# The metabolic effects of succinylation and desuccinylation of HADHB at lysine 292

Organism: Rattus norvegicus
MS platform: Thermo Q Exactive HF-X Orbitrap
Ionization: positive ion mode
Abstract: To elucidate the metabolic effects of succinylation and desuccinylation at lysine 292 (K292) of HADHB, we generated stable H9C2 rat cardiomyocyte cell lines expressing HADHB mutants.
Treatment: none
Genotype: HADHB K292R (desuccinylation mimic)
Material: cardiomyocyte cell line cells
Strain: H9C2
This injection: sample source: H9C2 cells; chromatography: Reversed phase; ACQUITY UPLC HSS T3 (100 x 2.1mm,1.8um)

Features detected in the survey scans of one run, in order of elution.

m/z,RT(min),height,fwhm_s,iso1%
707.5353,5.80,2.6e6,17,-
111.5412,5.80,9.3e5,12,-
97.1019,5.80,7.9e5,6,-
102.1282,5.80,7.8e5,8,-
169.1223,5.80,7.6e5,9,-
544.3402,5.80,7.5e5,5,-
170.1541,5.80,7.3e5,9,-
200.0045,5.80,6.6e5,5,-
359.2830,5.80,6.1e5,8,-
244.2636,5.81,6.3e6,12,21
288.2530,5.81,2.1e6,5,-
611.1828,5.81,1.3e6,12,-
776.5547,5.81,1.2e6,13,-
391.7776,5.81,7.7e5,7,-
295.1896,5.82,1.9e6,5,-
729.5967,5.82,1.5e6,5,-
527.3201,5.82,1.3e6,16,-
118.0472,5.82,1.2e6,6,-
438.2988,5.82,8.8e5,14,-
270.2150,5.82,8.0e5,7,-
89.0795,5.82,7.9e5,7,-
115.0949,5.82,7.4e5,10,-
186.0759,5.82,6.5e5,9,-
164.0426,5.82,5.8e5,7,-
260.1679,5.84,3.8e6,10,18
500.2764,5.84,1.0e6,14,-
233.1540,5.84,9.3e5,14,-
342.1905,5.85,8.1e6,4,-
145.0648,5.85,6.2e6,4,-
177.0916,5.85,1.8e6,4,-
370.3551,5.85,1.0e6,21,-
313.2368,5.85,9.1e5,10,-
120.1022,5.85,8.5e5,14,-
247.1331,5.85,8.4e5,3,-
249.1481,5.85,7.2e5,8,-
88.1127,5.85,6.7e5,16,-
168.1386,5.86,1.8e6,5,-
251.2005,5.86,1.6e6,8,-
401.2650,5.86,1.2e6,16,-
338.3418,5.86,1.1e6,20,-
173.0790,5.86,8.3e5,7,-
347.2990,5.87,6.3e6,7,21
254.2106,5.87,4.7e6,5,-
272.2226,5.87,4.5e6,4,-
141.9834,5.87,2.3e6,86,-
133.0327,5.87,1.5e6,34,-
690.5532,5.87,1.2e6,7,-
199.1803,5.87,1.1e6,5,-
112.0508,5.87,1.0e6,18,-
153.0912,5.87,8.8e5,11,-
102.0666,5.87,7.8e5,10,-
219.1379,5.87,7.5e5,5,-
719.5352,5.87,7.1e5,5,-
546.2814,5.87,7.0e5,11,-
265.0905,5.89,7.6e6,4,-
278.1748,5.89,7.1e6,5,-
207.0318,5.89,4.4e6,5,-
252.0172,5.89,4.0e6,4,-
269.2108,5.89,3.9e6,10,-
266.0876,5.89,3.6e6,4,-
266.0691,5.89,2.7e6,3,-
241.0742,5.89,2.7e6,3,-
181.0410,5.89,2.0e6,3,-
251.0377,5.89,1.7e6,3,-
966.6098,5.89,1.1e6,5,-
414.3329,5.89,1.1e6,4,-
123.0497,5.89,1.0e6,20,-
252.0349,5.89,8.8e5,4,-
202.9946,5.89,7.4e5,12,-
106.0502,5.89,7.4e5,12,-
705.5294,5.89,6.9e5,8,-
249.0590,5.90,3.4e6,4,-
250.0550,5.90,1.8e6,4,-
774.5376,5.90,1.1e6,16,-
807.5726,5.90,1.1e6,11,-
792.5839,5.90,1.1e6,4,-
757.5593,5.90,1.0e6,10,-
703.6522,5.90,7.1e5,11,-
808.5848,5.91,3.9e6,13,48
483.3257,5.91,2.2e6,19,-
702.5615,5.91,1.4e6,23,-
834.5931,5.91,1.3e6,12,-
498.2820,5.91,1.1e6,15,-
581.3111,5.91,7.2e5,14,-
526.3784,5.91,7.0e5,11,-
198.0044,5.91,5.8e5,8,-
219.1745,5.92,5.1e6,10,-
256.2639,5.92,4.6e6,11,-
751.5510,5.92,2.5e6,5,-
400.7642,5.92,2.3e6,19,-
285.0898,5.92,2.2e6,3,-
690.5626,5.92,1.5e6,14,-
89.0238,5.92,8.7e5,18,-
121.0284,5.92,7.0e5,8,-
544.3402,5.92,5.4e5,3,-
272.1848,5.94,4.3e6,3,-
237.1846,5.94,3.8e6,9,-
225.1963,5.94,3.5e6,3,-
195.1378,5.94,3.3e6,5,-
744.5564,5.94,1.6e6,6,-
161.1322,5.94,1.6e6,14,-
153.0406,5.94,1.3e6,29,-
277.1782,5.94,1.1e6,7,-
612.1815,5.94,9.8e5,11,-
332.3154,5.94,8.6e5,3,-
217.1592,5.94,8.3e5,8,-
97.0402,5.94,7.7e5,20,-
224.0905,5.94,7.3e5,5,-
97.0654,5.95,6.1e6,5,-
509.2751,5.95,5.0e6,4,-
109.0653,5.95,4.6e6,6,-
274.2244,5.95,3.5e6,3,-
806.5632,5.95,1.8e6,12,-
201.1642,5.96,1.5e6,8,-
91.7386,5.97,6.8e6,4,-
789.6116,5.97,6.1e6,4,72
94.3224,5.97,6.0e6,6,-
91.8502,5.97,5.3e6,4,-
435.2996,5.97,5.1e6,6,-
217.1886,5.97,4.6e6,6,-
91.0546,5.97,4.6e6,7,-
206.4013,5.97,4.3e6,3,-
91.9580,5.97,3.9e6,3,-
486.3744,5.97,3.7e6,4,-
313.2153,5.97,3.7e6,5,-
429.3415,5.97,3.5e6,7,-
163.1415,5.97,3.5e6,5,-
233.1540,5.97,3.3e6,6,-
216.1824,5.97,3.2e6,5,-
206.6529,5.97,3.2e6,4,-
841.6518,5.97,3.1e6,3,-
177.0909,5.97,3.1e6,4,-
206.4139,5.97,3.0e6,3,-
93.6267,5.97,3.0e6,4,-
203.1733,5.97,3.0e6,3,-
822.6104,5.97,2.7e6,4,-
205.0863,5.97,2.7e6,6,-
881.5483,5.97,2.6e6,4,-
115.0543,5.97,2.5e6,5,-
258.2284,5.97,2.3e6,4,-
90.0711,5.97,2.0e6,6,-
94.5737,5.97,2.0e6,5,-
259.2354,5.97,2.0e6,6,-
89.5714,5.97,1.9e6,4,-
247.1330,5.97,1.9e6,6,-
90.0743,5.97,1.8e6,6,-
414.3243,5.97,1.8e6,4,-
94.5770,5.97,1.8e6,5,-
107.5841,5.97,1.7e6,7,-
894.6312,5.97,1.4e6,7,-
99.0807,5.97,9.0e5,43,-
511.2977,5.99,7.3e6,8,42
245.1535,5.99,6.9e6,5,-
89.8198,5.99,6.2e6,5,-
267.1626,5.99,5.1e6,7,-
247.1686,5.99,4.7e6,5,-
89.8233,5.99,4.4e6,5,-
94.3263,5.99,4.2e6,4,-
323.2665,5.99,4.2e6,5,-
355.2639,5.99,4.0e6,4,35
340.2719,5.99,3.8e6,5,-
259.1689,5.99,3.7e6,4,-
261.1847,5.99,3.3e6,4,-
436.3060,5.99,3.2e6,4,-
432.2936,5.99,3.1e6,4,-
267.6650,5.99,3.1e6,5,-
357.2749,5.99,3.0e6,4,-
246.6500,5.99,3.0e6,5,-
246.1583,5.99,2.9e6,6,-
248.1748,5.99,2.8e6,5,-
882.5607,5.99,2.7e6,4,-
159.1168,5.99,2.6e6,6,-
231.2042,5.99,2.6e6,4,-
219.1865,5.99,2.4e6,3,-
133.1015,5.99,2.4e6,7,-
262.1893,5.99,2.3e6,4,-
725.5300,5.99,2.3e6,14,-
128.0624,5.99,2.3e6,5,-
923.6115,5.99,2.2e6,4,-
243.2052,5.99,2.1e6,4,-
89.5686,5.99,2.1e6,4,-
131.0857,5.99,2.0e6,5,-
245.2195,5.99,2.0e6,4,-
227.1428,5.99,1.9e6,5,-
93.7414,5.99,1.7e6,4,-
291.2483,5.99,1.6e6,4,-
242.2841,5.99,1.5e6,38,-
197.1535,5.99,9.7e5,13,-
400.1963,6.00,7.8e6,4,-
84.0812,6.00,6.5e6,19,-
551.2908,6.00,5.3e6,6,38
84.0448,6.00,4.2e6,58,-
145.1015,6.00,3.9e6,5,-
751.5410,6.00,3.6e6,5,-
225.1483,6.00,3.2e6,6,-
405.1524,6.00,2.7e6,6,-
273.1855,6.00,2.7e6,5,-
508.2625,6.00,1.7e6,5,-
199.1481,6.00,1.6e6,5,-
207.1383,6.00,1.6e6,9,-
